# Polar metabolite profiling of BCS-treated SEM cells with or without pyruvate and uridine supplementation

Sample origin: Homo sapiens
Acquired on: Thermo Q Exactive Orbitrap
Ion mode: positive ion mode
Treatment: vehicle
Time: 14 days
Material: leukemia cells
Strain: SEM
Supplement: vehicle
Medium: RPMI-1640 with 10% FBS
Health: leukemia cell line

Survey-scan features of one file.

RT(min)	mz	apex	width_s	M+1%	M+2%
18.65	181.122	4.8e4	106	-	-
18.65	662.676	4.0e4	16	-	-
18.65	338.829	3.9e4	17	-	-
18.65	562.720	3.9e4	17	-	-
18.65	211.169	3.7e4	100	-	-
18.67	314.786	4.2e5	20	-	-
18.67	316.783	1.5e5	17	-	-
18.67	370.751	1.3e5	19	-	-
18.67	476.741	6.7e4	19	-	-
18.67	598.679	6.5e4	20	-	-
18.67	582.705	5.4e4	25	-	-
18.67	372.749	5.4e4	17	-	-
18.67	378.783	4.9e4	17	-	-
18.67	438.721	4.9e4	19	-	-
18.67	698.629	4.6e4	17	-	-
18.67	744.659	4.2e4	22	-	-
18.67	676.647	3.9e4	16	-	-
18.67	478.740	3.6e4	19	-	-
18.67	576.632	3.4e4	14	-	-
18.70	356.776	9.4e4	23	-	-
18.70	498.724	6.8e4	22	-	-
18.70	167.106	6.5e4	106	-	-
18.70	574.634	5.9e4	17	-	-
18.70	576.696	5.3e4	16	-	-
18.70	452.697	4.8e4	19	-	-
18.70	207.158	4.2e4	101	-	-
18.70	514.698	3.9e4	16	-	-
18.70	638.694	3.8e4	19	-	-
18.72	414.741	1.1e5	19	-	-
18.72	600.677	3.8e4	14	-	-
18.72	760.628	3.6e4	17	-	-
18.78	142.086	4.0e4	98	-	-
18.83	148.096	3.8e4	101	-	-
18.85	399.248	1.0e5	115	-	-
18.91	158.165	8.8e4	109	-	-
18.91	119.089	8.3e4	110	-	-
18.93	388.802	1.1e5	13	-	-
18.93	144.138	9.2e4	116	-	-
18.93	510.740	4.6e4	13	-	-
18.96	428.794	4.9e4	14	-	-
